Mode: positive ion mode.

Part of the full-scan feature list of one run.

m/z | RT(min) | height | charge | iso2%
159.968 | 11.91 | 1.2e1 | - | -
529.397 | 11.91 | 1.0e1 | - | -
113.018 | 11.92 | 2.2e1 | - | -
468.378 | 11.92 | 1.7e1 | - | -
555.400 | 11.92 | 7.1e0 | - | -
102.127 | 11.92 | 5.7e0 | - | -
292.263 | 11.92 | 5.1e0 | - | -
102.090 | 11.94 | 1.2e1 | - | -
481.369 | 11.94 | 5.3e0 | - | -
423.332 | 11.95 | 4.4e1 | - | -
313.237 | 11.95 | 3.8e1 | - | -
489.333 | 11.95 | 2.8e1 | - | -
108.965 | 11.95 | 7.1e0 | - | -
498.401 | 11.96 | 2.1e1 | - | -
223.993 | 11.96 | 1.6e1 | - | -
572.432 | 11.96 | 1.3e1 | - | -
454.373 | 11.97 | 3.7e1 | - | -
496.341 | 11.97 | 1.3e1 | - | -
112.520 | 11.97 | 2.8e1 | - | -
241.888 | 11.97 | 2.6e1 | - | -
446.314 | 11.97 | 1.5e1 | - | -
410.347 | 11.99 | 4.6e1 | 1 | -
101.075 | 11.99 | 8.1e0 | - | -
102.507 | 11.99 | 5.1e0 | - | -
468.389 | 12.00 | 1.7e1 | - | -
102.095 | 12.00 | 1.2e1 | - | -
154.968 | 12.01 | 1.6e1 | - | -
126.968 | 12.02 | 6.1e0 | - | -
128.955 | 12.02 | 2.5e1 | - | -
163.994 | 12.02 | 1.2e1 | - | -
454.301 | 12.03 | 4.2e1 | - | -
277.185 | 12.03 | 2.0e1 | - | -
143.963 | 12.04 | 3.2e1 | - | -
111.978 | 12.04 | 1.0e1 | - | -
110.023 | 12.05 | 3.4e1 | - | -
313.238 | 12.05 | 2.4e1 | - | -
117.965 | 12.05 | 1.5e1 | - | -
125.968 | 12.05 | 1.0e1 | - | -
101.067 | 12.05 | 6.2e0 | - | -
184.991 | 12.06 | 3.8e1 | - | -
291.253 | 12.06 | 2.3e1 | - | -
145.962 | 12.06 | 1.9e1 | - | -
125.961 | 12.06 | 6.1e0 | - | -
445.323 | 12.07 | 3.6e1 | - | -
423.339 | 12.07 | 2.4e1 | - | -
371.281 | 12.07 | 2.3e1 | - | -
497.352 | 12.08 | 4.4e1 | - | -
484.388 | 12.08 | 3.7e1 | - | -
498.378 | 12.08 | 2.4e1 | - | -
128.950 | 12.08 | 1.6e1 | - | -
579.301 | 12.08 | 1.2e1 | - | -
459.342 | 12.08 | 1.6e1 | - | -
140.956 | 12.08 | 1.1e1 | - | -
178.997 | 12.10 | 7.7e0 | - | -
186.975 | 12.11 | 2.8e1 | - | -
100.009 | 12.11 | 1.4e1 | - | -
489.341 | 12.11 | 1.4e1 | - | -
380.339 | 12.13 | 4.1e1 | - | -
143.961 | 12.13 | 3.6e1 | - | -
137.965 | 12.13 | 1.0e1 | - | -
101.011 | 12.13 | 7.1e0 | - | -
153.953 | 12.13 | 6.7e0 | - | -
111.523 | 12.13 | 3.3e1 | - | -
115.966 | 12.13 | 2.2e1 | - | -
140.997 | 12.13 | 2.2e1 | - | -
101.072 | 12.13 | 1.2e1 | - | -
350.315 | 12.13 | 1.0e1 | - | -
458.344 | 12.13 | 7.1e0 | - | -
424.365 | 12.14 | 3.1e1 | - | -
101.512 | 12.14 | 5.9e0 | - | -
484.396 | 12.15 | 3.2e1 | - | -
284.906 | 12.15 | 9.1e0 | - | -
503.343 | 12.15 | 8.1e0 | - | -
121.121 | 12.15 | 6.1e0 | - | -
380.330 | 12.16 | 3.8e1 | - | -
497.345 | 12.16 | 3.7e1 | - | -
423.329 | 12.16 | 2.8e1 | - | -
125.968 | 12.16 | 1.1e1 | - | -
402.301 | 12.17 | 2.3e1 | - | -
151.985 | 12.17 | 5.1e0 | - | -
352.307 | 12.18 | 1.6e1 | - | -
144.984 | 12.18 | 1.5e1 | - | -
114.014 | 12.18 | 7.1e0 | - | -
283.223 | 12.18 | 6.1e0 | - | -
102.127 | 12.18 | 5.5e0 | - | -
410.353 | 12.19 | 4.2e1 | - | -
243.887 | 12.19 | 1.3e1 | - | -
579.295 | 12.19 | 1.2e1 | - | -
184.991 | 12.19 | 4.2e1 | - | -
366.325 | 12.19 | 3.8e1 | - | -
454.293 | 12.21 | 2.6e1 | - | -
277.193 | 12.22 | 2.1e1 | - | -
101.073 | 12.22 | 1.5e1 | - | -
454.376 | 12.22 | 1.5e1 | - | -
149.957 | 12.22 | 1.1e1 | - | -
101.008 | 12.22 | 6.1e0 | - | -
223.989 | 12.23 | 1.6e1 | - | -
140.959 | 12.24 | 1.4e1 | - | -
108.957 | 12.24 | 8.1e0 | - | -
101.507 | 12.25 | 1.3e1 | - | -
159.975 | 12.25 | 8.1e0 | - | -
101.012 | 12.25 | 6.1e0 | - | -
186.980 | 12.27 | 3.5e1 | - | -
154.967 | 12.27 | 1.5e1 | - | -
124.964 | 12.27 | 1.0e1 | - | -
112.969 | 12.27 | 9.1e0 | - | -
184.988 | 12.28 | 4.3e1 | - | -
154.997 | 12.28 | 1.7e1 | - | -
153.960 | 12.28 | 1.3e1 | - | -
114.015 | 12.28 | 5.6e0 | - | -
113.019 | 12.29 | 2.3e1 | - | -
410.348 | 12.29 | 8.1e0 | - | -
282.917 | 12.30 | 7.9e0 | - | -
113.967 | 12.30 | 3.7e1 | - | -
102.094 | 12.30 | 1.2e1 | - | -
101.010 | 12.31 | 5.1e0 | - | -
101.071 | 12.33 | 1.4e1 | - | -
141.000 | 12.34 | 2.8e1 | - | -
165.988 | 12.35 | 2.3e1 | - | -
163.994 | 12.35 | 9.1e0 | - | -
115.968 | 12.35 | 2.9e1 | - | -
128.956 | 12.36 | 1.8e1 | - | -
101.510 | 12.36 | 1.2e1 | - | -
415.299 | 12.37 | 1.2e1 | - | -
459.340 | 12.37 | 7.1e0 | - | -
114.971 | 12.37 | 6.1e0 | - | -
158.966 | 12.38 | 3.6e1 | - | -
223.989 | 12.38 | 1.9e1 | - | -
144.979 | 12.38 | 1.1e1 | - | -
102.093 | 12.39 | 1.3e1 | - | -
101.006 | 12.41 | 7.1e0 | - | -
166.985 | 12.41 | 7.1e0 | - | -
108.956 | 12.41 | 5.9e0 | - | -
158.010 | 12.41 | 7.1e0 | - | -
149.027 | 12.41 | 6.3e0 | - | -
155.000 | 12.42 | 1.8e1 | - | -
187.980 | 12.43 | 6.1e0 | - | -
213.889 | 12.44 | 6.1e0 | - | -
207.018 | 12.44 | 5.1e0 | - | -
523.360 | 12.45 | 2.7e1 | - | -
556.449 | 12.45 | 1.2e1 | - | -
169.973 | 12.45 | 5.1e0 | - | -
284.914 | 12.46 | 1.1e1 | - | -
112.973 | 12.46 | 6.5e0 | - | -
102.510 | 12.46 | 1.2e1 | - | -
111.983 | 12.47 | 1.1e1 | - | -
473.348 | 12.47 | 8.1e0 | - | -
124.963 | 12.50 | 1.1e1 | - | -
101.011 | 12.50 | 9.1e0 | - | -
128.956 | 12.51 | 1.6e1 | - | -
155.006 | 12.51 | 1.4e1 | - | -
469.393 | 12.52 | 8.1e0 | - | -
282.909 | 12.52 | 5.1e0 | - | -
140.996 | 12.52 | 3.1e1 | - | -
114.021 | 12.52 | 1.1e1 | - | -
183.968 | 12.52 | 9.1e0 | - | -
480.305 | 12.52 | 8.7e0 | - | -
165.992 | 12.53 | 2.1e1 | - | -
113.017 | 12.54 | 2.5e1 | - | -
178.988 | 12.54 | 1.2e1 | - | -
186.973 | 12.55 | 2.8e1 | - | -
102.513 | 12.55 | 5.1e0 | - | -
143.962 | 12.57 | 4.3e1 | - | -
140.960 | 12.57 | 1.5e1 | - | -
109.024 | 12.57 | 5.1e0 | - | -
115.968 | 12.57 | 3.1e1 | - | -
158.005 | 12.57 | 9.5e0 | - | -
108.021 | 12.57 | 5.1e0 | - | -
149.024 | 12.58 | 2.6e1 | - | -
128.952 | 12.58 | 1.6e1 | - | -
451.373 | 12.58 | 1.1e1 | - | -
183.975 | 12.59 | 1.0e1 | - | -
101.507 | 12.59 | 9.7e0 | - | -
149.954 | 12.59 | 9.1e0 | - | -
126.969 | 12.59 | 8.0e0 | - | -
102.133 | 12.59 | 6.1e0 | - | -
114.972 | 12.60 | 6.0e0 | - | -
138.977 | 12.61 | 1.5e1 | - | -
142.995 | 12.61 | 7.1e0 | - | -
172.982 | 12.61 | 5.1e0 | - | -
522.349 | 12.62 | 4.6e1 | 1 | -
473.351 | 12.62 | 2.5e1 | - | -
165.988 | 12.62 | 2.1e1 | - | -
100.013 | 12.62 | 1.7e1 | - | -
100.965 | 12.62 | 7.1e0 | - | -
201.007 | 12.63 | 1.0e1 | - | -
363.307 | 12.63 | 6.1e0 | - | -
115.970 | 12.63 | 2.5e1 | - | -
243.890 | 12.63 | 1.7e1 | - | -
145.958 | 12.63 | 1.5e1 | - | -
101.007 | 12.63 | 7.1e0 | - | -
163.997 | 12.65 | 7.1e0 | - | -
429.318 | 12.66 | 2.6e1 | - | -
205.089 | 12.66 | 6.1e0 | - | -
313.905 | 12.67 | 1.7e1 | - | -
156.994 | 12.67 | 1.3e1 | - | -
101.968 | 12.68 | 5.8e0 | - | -
151.979 | 12.68 | 5.1e0 | - | -
158.967 | 12.68 | 3.0e1 | - | -
141.000 | 12.68 | 2.6e1 | - | -
142.957 | 12.68 | 6.3e0 | - | -
239.879 | 12.69 | 5.1e0 | - | -
165.991 | 12.72 | 2.7e1 | - | -
101.075 | 12.72 | 1.5e1 | - | -
128.952 | 12.72 | 1.4e1 | - | -
337.276 | 12.73 | 4.6e1 | - | -
113.967 | 12.73 | 4.3e1 | - | -
223.991 | 12.73 | 2.2e1 | - | -
140.996 | 12.74 | 3.4e1 | - | -
169.980 | 12.74 | 6.1e0 | - | -
158.963 | 12.74 | 2.6e1 | - | -
159.973 | 12.74 | 1.0e1 | - | -
101.013 | 12.75 | 9.1e0 | - | -
385.301 | 12.77 | 1.8e1 | - | -
163.992 | 12.77 | 7.1e0 | - | -
429.322 | 12.79 | 3.7e1 | - | -
126.977 | 12.79 | 8.1e0 | - | -
468.378 | 12.80 | 1.1e1 | - | -
141.001 | 12.81 | 3.5e1 | - | -
284.918 | 12.81 | 1.4e1 | - | -
130.972 | 12.82 | 1.0e1 | - | -
223.995 | 12.83 | 2.3e1 | - | -
149.024 | 12.83 | 7.1e0 | - | -
195.986 | 12.83 | 6.1e0 | - | -
109.969 | 12.83 | 5.1e0 | - | -
429.315 | 12.84 | 3.3e1 | - | -
142.996 | 12.84 | 9.0e0 | - | -
100.958 | 12.84 | 8.1e0 | - | -
215.898 | 12.84 | 7.1e0 | - | -
101.510 | 12.85 | 1.2e1 | - | -
151.977 | 12.85 | 6.1e0 | - | -
127.970 | 12.85 | 5.1e0 | - | -
140.953 | 12.86 | 1.7e1 | - | -
110.517 | 12.87 | 9.1e0 | - | -
195.997 | 12.87 | 8.1e0 | - | -
101.076 | 12.88 | 1.7e1 | - | -
424.368 | 12.88 | 1.0e1 | - | -
112.520 | 12.89 | 2.8e1 | - | -
282.909 | 12.89 | 7.1e0 | - | -
149.959 | 12.89 | 6.2e0 | - | -
531.273 | 12.89 | 6.1e0 | - | -
125.968 | 12.90 | 1.6e1 | - | -
143.963 | 12.91 | 4.4e1 | - | -
138.974 | 12.91 | 1.4e1 | - | -
407.339 | 12.91 | 1.3e1 | - | -
102.507 | 12.91 | 7.1e0 | - | -
261.897 | 12.91 | 5.1e0 | - | -
182.971 | 12.92 | 3.9e1 | - | -
137.969 | 12.92 | 1.4e1 | - | -
178.993 | 12.92 | 1.3e1 | - | -
171.152 | 12.92 | 5.1e0 | - | -
101.013 | 12.93 | 7.1e0 | - | -
167.989 | 12.93 | 5.1e0 | - | -
337.277 | 12.94 | 4.2e1 | - | -
165.993 | 12.94 | 2.2e1 | - | -
138.970 | 12.94 | 1.6e1 | - | -
141.000 | 12.95 | 3.2e1 | - | -
102.091 | 12.95 | 1.1e1 | - | -
158.962 | 12.96 | 2.3e1 | - | -
154.969 | 12.96 | 2.3e1 | - | -
124.963 | 12.96 | 1.0e1 | - | -
186.977 | 12.96 | 3.1e1 | - | -
337.282 | 12.96 | 3.0e1 | - | -
111.978 | 12.96 | 1.1e1 | - | -
137.963 | 12.97 | 1.0e1 | - | -
110.020 | 12.98 | 3.4e1 | - | -
100.013 | 12.98 | 2.0e1 | - | -
128.953 | 12.98 | 1.1e1 | - | -
158.012 | 12.98 | 7.1e0 | - | -
185.990 | 12.98 | 7.1e0 | - | -
115.966 | 12.99 | 3.1e1 | - | -
101.073 | 12.99 | 1.8e1 | - | -
149.029 | 12.99 | 1.1e1 | - | -
130.967 | 12.99 | 7.1e0 | - | -
575.423 | 12.99 | 6.1e0 | - | -
110.523 | 12.99 | 6.1e0 | - | -
213.887 | 12.99 | 5.1e0 | - | -
140.996 | 13.00 | 3.4e1 | - | -
186.982 | 13.00 | 2.7e1 | - | -
178.996 | 13.00 | 1.5e1 | - | -
124.969 | 13.00 | 7.1e0 | - | -
241.887 | 13.01 | 3.1e1 | - | -
429.325 | 13.01 | 1.4e1 | - | -
159.969 | 13.01 | 5.6e0 | - | -
108.025 | 13.01 | 8.1e0 | - | -
243.894 | 13.02 | 2.7e1 | - | -
313.906 | 13.03 | 1.2e1 | - | -
185.982 | 13.03 | 8.1e0 | - | -
165.990 | 13.04 | 2.8e1 | - | -
128.956 | 13.04 | 1.2e1 | - | -
145.958 | 13.06 | 2.1e1 | - | -
526.429 | 13.06 | 8.1e0 | - | -
174.963 | 13.06 | 5.1e0 | - | -
223.995 | 13.07 | 2.4e1 | - | -
101.511 | 13.07 | 1.3e1 | - | -
101.011 | 13.07 | 1.3e1 | - | -
102.133 | 13.08 | 1.2e1 | - | -
201.003 | 13.08 | 9.1e0 | - | -
243.887 | 13.09 | 2.7e1 | - | -
113.969 | 13.10 | 2.3e1 | - | -
385.291 | 13.10 | 1.0e1 | - | -
186.978 | 13.11 | 3.7e1 | - | -
158.966 | 13.11 | 2.0e1 | - | -
341.260 | 13.11 | 8.0e0 | - | -
507.319 | 13.11 | 6.1e0 | - | -
112.687 | 13.11 | 5.1e0 | - | -
115.965 | 13.13 | 3.4e1 | - | -
102.094 | 13.13 | 1.1e1 | - | -
128.947 | 13.13 | 9.1e0 | - | -
149.988 | 13.13 | 7.5e0 | - | -
172.983 | 13.13 | 5.1e0 | - | -
113.016 | 13.14 | 2.8e1 | - | -
182.195 | 13.14 | 6.1e0 | - | -
101.007 | 13.15 | 1.0e1 | - | -
161.973 | 13.16 | 8.1e0 | - | -
117.964 | 13.17 | 1.3e1 | - | -
101.506 | 13.17 | 7.1e0 | - | -
223.992 | 13.18 | 2.5e1 | - | -
286.912 | 13.18 | 7.2e0 | - | -
102.510 | 13.18 | 6.7e0 | - | -
532.388 | 13.21 | 5.5e0 | - | -
137.971 | 13.22 | 2.0e1 | - | -
153.961 | 13.22 | 9.6e0 | - | -
114.016 | 13.22 | 7.4e0 | - | -
111.945 | 13.22 | 5.1e0 | - | -
243.889 | 13.23 | 3.1e1 | - | -
186.985 | 13.23 | 2.5e1 | - | -
165.993 | 13.23 | 1.9e1 | - | -
142.993 | 13.23 | 1.3e1 | - | -
302.975 | 13.23 | 1.2e1 | - | -
102.507 | 13.23 | 8.1e0 | - | -
143.961 | 13.23 | 4.4e1 | - | -
541.171 | 13.25 | 1.0e1 | - | -
143.965 | 13.27 | 4.3e1 | - | -
312.262 | 13.27 | 3.2e1 | - | -
145.959 | 13.27 | 1.7e1 | - | -
531.376 | 13.27 | 1.0e1 | - | -
140.956 | 13.28 | 1.1e1 | - | -
337.275 | 13.28 | 9.1e0 | - | -
272.897 | 13.28 | 8.1e0 | - | -
542.190 | 13.28 | 5.1e0 | - | -
271.101 | 13.29 | 8.1e0 | - | -
182.965 | 13.30 | 3.8e1 | - | -
142.991 | 13.30 | 1.8e1 | - | -
112.969 | 13.30 | 9.7e0 | - | -
201.011 | 13.30 | 9.1e0 | - | -
243.886 | 13.31 | 2.4e1 | - | -
505.256 | 13.31 | 2.2e1 | - | -
188.981 | 13.31 | 6.1e0 | - | -
169.982 | 13.31 | 5.4e0 | - | -
103.959 | 13.31 | 5.1e0 | - | -
110.020 | 13.32 | 3.5e1 | - | -
113.964 | 13.32 | 2.6e1 | - | -
223.992 | 13.32 | 2.6e1 | - | -
213.890 | 13.32 | 8.1e0 | - | -
125.961 | 13.32 | 7.9e0 | - | -
154.971 | 13.33 | 2.4e1 | - | -
241.894 | 13.34 | 2.3e1 | - | -
101.010 | 13.34 | 1.2e1 | - | -
483.276 | 13.36 | 2.3e1 | - | -
110.523 | 13.36 | 8.1e0 | - | -
128.950 | 13.38 | 1.2e1 | - | -
149.995 | 13.38 | 6.8e0 | - | -
107.074 | 13.38 | 5.1e0 | - | -
108.018 | 13.39 | 8.1e0 | - | -
102.097 | 13.39 | 6.1e0 | - | -
137.966 | 13.39 | 1.5e1 | - | -
165.985 | 13.40 | 1.7e1 | - | -
182.967 | 13.42 | 4.0e1 | - | -
145.954 | 13.42 | 1.8e1 | - | -
114.014 | 13.42 | 8.1e0 | - | -
483.262 | 13.43 | 2.7e1 | - | -
447.247 | 13.44 | 3.9e1 | - | -
101.013 | 13.44 | 8.1e0 | - | -
149.021 | 13.44 | 5.1e0 | - | -
141.000 | 13.45 | 3.8e1 | - | -
165.990 | 13.45 | 2.1e1 | - | -
101.074 | 13.45 | 1.7e1 | - | -
144.992 | 13.45 | 1.0e1 | - | -
113.968 | 13.45 | 2.7e1 | - | -
101.513 | 13.45 | 9.1e0 | - | -
160.979 | 13.45 | 6.1e0 | - | -
108.961 | 13.45 | 5.1e0 | - | -
203.003 | 13.46 | 5.1e0 | - | -
466.410 | 13.47 | 7.2e0 | - | -
169.979 | 13.47 | 6.1e0 | - | -
124.965 | 13.47 | 6.1e0 | - | -
145.961 | 13.48 | 2.5e1 | - | -
153.963 | 13.49 | 1.2e1 | - | -
108.017 | 13.49 | 5.1e0 | - | -
483.276 | 13.50 | 1.8e1 | - | -
466.263 | 13.50 | 1.3e1 | - | -
491.287 | 13.50 | 1.0e1 | - | -
243.889 | 13.50 | 3.5e1 | - | -
113.017 | 13.50 | 3.4e1 | - | -
112.519 | 13.50 | 3.4e1 | - | -
115.968 | 13.50 | 3.0e1 | - | -
487.343 | 13.50 | 1.4e1 | - | -
114.016 | 13.50 | 6.5e0 | - | -
125.973 | 13.51 | 1.5e1 | - | -
